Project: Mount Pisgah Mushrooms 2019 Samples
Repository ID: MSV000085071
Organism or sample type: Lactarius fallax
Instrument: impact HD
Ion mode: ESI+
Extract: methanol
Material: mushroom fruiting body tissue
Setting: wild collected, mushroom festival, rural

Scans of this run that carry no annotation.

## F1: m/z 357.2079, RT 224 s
159.071	1
175.064	1
186.058	6
187.067	25
188.072	4
213.079	1
227.101	1
242.125	2
243.133	16
244.137	2
269.163	1
301.144	4
302.148	2
357.208	100

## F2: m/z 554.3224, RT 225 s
129.074	7
140.046	5
140.095	6
141.023	42
157.020	11
159.036	24
193.101	7
299.103	6
309.108	6
311.126	5
337.143	5
351.160	9
405.132	6
421.199	6
424.196	5
433.252	7
451.260	100
452.257	36
453.262	5
461.162	13
465.264	6
495.246	5
499.214	5
510.334	70
511.337	36
519.200	7
551.231	14
552.237	6

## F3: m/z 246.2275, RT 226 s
70.034	8
88.047	15
96.058	2
102.063	8
106.058	21
107.020	2
107.060	2
121.073	2
124.058	2
133.031	2
139.024	2
148.989	2
158.048	3
162.069	4
165.003	11
166.010	5
184.188	3
190.067	13
191.070	4
194.007	7
198.106	3
202.013	3
202.200	5
217.042	2
228.214	21
229.217	4
232.063	3
246.227	100

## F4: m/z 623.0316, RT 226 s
289.932	6
331.943	11
351.949	7
353.945	4
393.963	19
413.970	11
415.965	11
455.982	17
457.980	5
475.989	18
477.985	32
540.004	85
541.008	8
558.014	30
623.032	100

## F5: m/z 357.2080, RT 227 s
103.025	31
163.088	33
175.059	38
177.067	33
187.067	38
199.054	33
242.097	32
243.135	39
297.073	33
313.013	100
313.102	31
326.018	33
339.216	31
340.040	43
341.035	45
357.213	73

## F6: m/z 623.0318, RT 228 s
289.931	5
331.944	8
351.948	9
353.948	4
393.965	16
395.961	4
413.968	11
415.966	13
455.982	18
457.979	4
475.990	17
477.985	33
478.982	4
540.003	85
541.006	11
558.017	28
623.032	100

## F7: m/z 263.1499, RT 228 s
88.046	20
91.026	3
105.043	3
118.059	5
121.039	9
122.044	3
129.044	3
131.061	5
134.011	3
137.036	28
149.036	3
158.048	3
160.066	3
161.039	5
161.074	3
162.044	6
163.059	3
165.052	2
174.077	2
175.057	2
176.062	5
177.071	4
189.071	5
190.077	3
191.088	11
192.093	4
214.199	100
215.203	15

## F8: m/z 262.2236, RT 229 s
88.046	15
89.049	6
93.040	5
121.044	5
130.977	6
137.032	11
160.053	6
176.065	6
177.070	5
178.065	6
206.065	15
214.199	100
215.206	7
244.210	6
262.222	39

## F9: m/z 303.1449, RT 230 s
71.056	4
99.016	5
119.059	4
130.039	6
133.078	6
145.076	5
161.072	4
170.040	4
188.039	4
195.095	4
203.068	4
204.063	7
206.068	5
221.089	11
229.063	6
231.076	42
234.060	7
235.091	5
249.086	100
250.092	12
263.108	6
287.187	4

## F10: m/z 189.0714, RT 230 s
91.025	26
103.028	18
105.017	5
105.043	5
115.028	8
116.036	6
117.043	28
118.015	30
121.039	47
128.037	25
129.044	26
131.024	70
131.062	6
132.027	5
133.003	5
145.042	22
146.013	25
146.049	100
147.019	6
147.056	7
148.030	12
159.022	31
161.037	75
161.074	18
162.043	6
174.046	64
175.052	5
189.070	48

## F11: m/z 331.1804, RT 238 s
143.061	6
155.064	4
157.042	9
159.061	9
160.065	5
161.071	6
171.060	13
172.062	4
173.111	5
181.084	3
184.055	5
187.091	5
188.062	9
189.074	4
195.103	3
197.116	4
203.087	100
204.091	15
215.089	14
217.105	4
227.127	6
228.129	4
229.103	8
267.161	10
269.175	3
285.174	7
313.170	7
331.179	30

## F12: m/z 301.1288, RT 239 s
171.021	19
172.023	3
189.033	3
215.052	2
230.075	100
231.079	12
301.131	3

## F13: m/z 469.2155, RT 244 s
140.045	7
171.019	13
211.048	4
212.064	3
230.075	100
231.081	11
232.086	4
236.954	4
246.106	5
248.087	3
262.104	4
264.067	3
295.050	3
329.121	4
333.097	3
335.101	4
335.206	4
362.208	4
369.192	3
387.210	7
393.188	3
402.106	4
427.194	4
451.203	5
451.245	3
467.226	7
467.260	6
469.217	64

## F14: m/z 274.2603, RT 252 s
70.033	3
88.046	8
102.063	4
106.058	8
212.219	1
230.231	3
256.249	18
257.252	3
274.260	100

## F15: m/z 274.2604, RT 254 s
70.032	5
88.046	4
102.063	4
105.041	2
106.059	13
129.042	2
148.996	2
149.035	2
212.222	3
254.230	2
256.249	20
257.254	3
274.259	100

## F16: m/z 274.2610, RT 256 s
70.032	7
88.046	6
105.043	3
106.060	10
121.040	4
131.028	4
148.987	3
149.069	3
170.999	4
191.065	3
212.217	3
230.230	4
256.251	13
272.247	3
274.261	100

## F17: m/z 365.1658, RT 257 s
129.046	14
147.056	14
157.041	13
159.058	13
160.029	16
160.062	13
161.073	18
174.044	14
175.054	100
176.061	25
189.072	72
190.078	39
191.087	25
301.111	22
303.094	16
304.096	19
315.129	12
316.134	21
317.104	37
318.113	41
319.121	13
332.131	38
333.137	75
334.144	24
335.116	17
347.154	34
350.143	14
365.167	24

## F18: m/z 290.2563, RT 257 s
81.041	8
88.047	27
102.027	6
116.044	22
159.094	12
210.200	5
229.066	12
233.076	6
242.231	100
243.237	14
272.244	11
288.244	10
290.256	41

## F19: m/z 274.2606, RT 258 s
70.034	3
86.030	4
88.045	5
100.047	11
102.066	4
105.043	4
106.055	8
118.060	4
129.046	3
130.978	7
227.130	3
230.228	3
235.152	3
254.232	100
255.238	13
256.247	10
272.244	23
274.261	57

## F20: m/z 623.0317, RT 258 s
125.967	4
289.931	7
311.935	5
329.947	4
331.945	11
333.940	4
351.949	9
393.964	22
395.956	5
413.970	11
415.965	11
455.982	18
457.976	6
475.989	21
477.985	40
478.985	4
540.003	98
541.007	11
558.015	31
623.032	100

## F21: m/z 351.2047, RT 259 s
105.042	5
163.051	7
185.024	5
209.028	5
211.077	16
263.149	5
265.068	6
269.085	5
281.061	6
349.162	10
351.206	100

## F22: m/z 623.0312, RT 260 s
269.924	4
287.934	4
289.930	8
331.945	11
351.951	7
373.955	4
393.962	20
413.972	12
415.965	13
455.982	20
457.977	5
475.991	17
477.985	38
478.981	4
540.003	92
541.006	10
558.014	29
623.031	100

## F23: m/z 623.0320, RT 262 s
289.932	4
331.944	9
333.938	4
351.950	7
393.963	21
413.970	9
415.963	12
455.982	15
457.980	4
475.991	14
477.985	32
478.989	4
540.003	79
541.006	10
558.015	26
623.031	100

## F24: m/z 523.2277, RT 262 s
321.063	21
322.065	5
363.113	3
366.134	2
381.123	9
382.129	3
393.123	100
394.126	29
395.131	5
431.153	2
437.153	3
452.174	22
453.176	7
521.225	4
523.226	5

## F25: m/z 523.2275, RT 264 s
123.091	5
161.040	4
220.015	6
252.101	5
316.116	9
321.069	19
351.111	6
363.112	18
366.136	25
377.124	15
377.212	5
378.133	5
380.110	8
381.121	77
382.133	20
393.123	86
394.131	22
411.136	5
435.190	5
437.149	9
452.174	100
453.180	29
454.182	6
475.181	5
503.323	8
521.221	5
521.283	9
523.230	19

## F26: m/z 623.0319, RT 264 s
331.943	8
333.941	4
351.952	5
393.962	14
413.971	7
415.967	10
455.982	12
457.978	4
475.988	13
477.985	27
540.004	82
541.007	8
558.016	25
623.032	100

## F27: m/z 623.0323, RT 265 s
289.932	6
331.945	12
351.955	7
353.948	6
393.963	19
413.970	13
415.967	13
455.982	14
457.979	4
475.989	21
477.985	33
478.982	5
540.004	86
541.004	10
558.015	31
623.031	100

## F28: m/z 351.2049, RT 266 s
81.040	2
93.040	2
107.058	1
119.061	1
129.048	1
132.056	1
135.092	1
137.035	1
156.990	1
163.089	1
209.030	2
211.075	14
227.040	3
228.046	2
235.058	2
239.073	2
245.053	3
246.054	2
263.064	2
281.107	2
349.176	1
351.204	100

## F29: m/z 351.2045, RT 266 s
159.043	5
175.053	4
211.078	19
215.122	3
221.062	5
225.063	5
227.041	5
239.073	4
242.941	3
265.074	11
280.093	4
308.109	3
349.186	6
351.204	100

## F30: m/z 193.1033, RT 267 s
77.008	7
79.023	6
81.039	4
93.028	3
94.011	4
98.958	3
103.029	2
105.006	8
105.044	5
107.022	4
109.037	27
110.041	3
110.949	2
119.029	3
121.040	11
134.011	9
134.949	3
135.019	9
137.035	100
138.041	9
144.033	3
147.018	5
148.079	2
160.060	5
161.038	6
170.975	2
175.055	3
